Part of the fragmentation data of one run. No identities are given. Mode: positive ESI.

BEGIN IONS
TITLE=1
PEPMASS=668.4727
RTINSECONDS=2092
251.175 48
269.724 48
270.710 31
271.210 30
273.186 73
280.191 45
302.197 42
302.703 72
311.292 37
312.294 39
331.229 100
333.178 41
341.264 37
391.226 38
429.288 60
463.282 34
621.406 46
666.654 42
END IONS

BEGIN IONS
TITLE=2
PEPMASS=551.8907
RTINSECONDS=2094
133.085 21
254.147 14
285.265 18
296.336 21
298.340 100
299.345 18
333.176 31
341.339 28
353.250 15
415.248 40
421.257 16
437.270 18
471.343 20
503.283 15
526.290 15
535.449 33
536.444 21
549.391 14
END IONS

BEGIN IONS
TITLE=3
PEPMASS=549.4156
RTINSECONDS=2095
111.111 20
130.158 14
133.086 37
134.078 14
298.352 100
309.181 23
316.090 13
331.199 19
333.181 31
371.167 15
385.366 14
397.234 34
404.337 14
443.301 15
447.288 14
481.250 22
503.310 24
547.341 42
END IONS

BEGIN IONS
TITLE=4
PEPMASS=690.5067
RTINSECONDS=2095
101.055 65
133.081 58
270.717 65
280.186 100
287.188 48
294.189 55
300.221 75
302.202 59
309.222 52
309.718 54
324.217 82
324.724 61
347.200 48
389.247 60
391.229 52
679.470 52
680.446 51
688.559 77
END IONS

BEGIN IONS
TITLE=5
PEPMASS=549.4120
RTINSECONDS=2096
117.090 37
133.087 41
283.181 39
285.272 33
289.156 20
297.304 22
298.351 100
328.201 20
353.223 23
385.378 37
397.241 23
407.251 20
465.269 26
503.327 24
520.345 26
523.267 21
525.281 20
547.336 53
END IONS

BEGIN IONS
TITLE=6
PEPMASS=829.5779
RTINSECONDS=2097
101.077 44
109.103 45
261.714 66
262.197 45
281.172 65
302.721 100
303.219 47
322.090 54
323.200 51
371.927 48
423.342 44
445.258 45
589.176 54
653.382 46
698.618 47
755.508 46
784.511 49
815.616 60
END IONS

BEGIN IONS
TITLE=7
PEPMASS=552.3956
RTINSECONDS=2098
91.056 3
97.095 4
111.108 4
283.170 6
298.349 16
313.184 6
336.268 6
343.314 5
385.366 5
421.246 4
429.325 4
481.271 3
485.341 5
503.284 4
514.507 3
525.275 4
547.333 6
550.625 100
END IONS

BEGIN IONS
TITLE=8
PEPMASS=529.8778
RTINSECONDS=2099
117.088 68
261.131 67
303.145 35
333.176 56
345.261 46
375.193 40
377.215 100
421.249 65
428.297 48
463.250 36
481.281 36
482.251 42
487.346 46
500.403 38
503.300 82
523.259 40
525.291 62
527.368 62
END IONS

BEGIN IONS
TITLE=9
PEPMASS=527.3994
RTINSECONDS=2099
113.061 45
283.254 51
307.163 43
309.182 34
314.234 34
327.197 100
333.188 45
371.219 44
385.344 34
390.197 34
412.210 36
428.276 40
471.330 72
481.253 45
503.279 40
511.418 45
512.367 34
525.522 100
END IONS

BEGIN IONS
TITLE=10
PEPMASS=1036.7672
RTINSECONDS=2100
109.106 4
111.117 4
131.067 4
133.085 8
308.257 4
317.190 4
327.189 4
331.160 6
359.202 3
443.411 5
539.332 4
685.418 3
806.120 4
826.785 4
909.518 4
1019.748 4
1019.914 3
1036.767 100
END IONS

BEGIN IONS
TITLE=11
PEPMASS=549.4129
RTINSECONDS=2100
133.091 29
283.176 29
284.171 24
296.334 57
298.344 100
299.334 25
336.256 25
341.331 64
353.231 59
375.199 33
406.231 27
415.244 28
485.338 26
505.337 41
525.287 36
535.458 40
546.402 24
547.485 35
END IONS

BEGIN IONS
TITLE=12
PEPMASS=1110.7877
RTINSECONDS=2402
158.961 9
294.935 3
430.913 100
431.914 6
566.889 28
567.891 6
702.867 22
703.860 2
838.835 50
839.843 5
840.832 3
974.806 4
END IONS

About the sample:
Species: Bacillus subtilis
MS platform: micrOTOF-Q II
This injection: medium: A1 liquid medium; method: C18 reverse phase, ESI positive, micrOTOF-Q II; insecticidal activity class: A; material: bacterial culture extract; extract: ethyl acetate
Study: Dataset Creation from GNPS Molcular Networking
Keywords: Marine, Bacteria
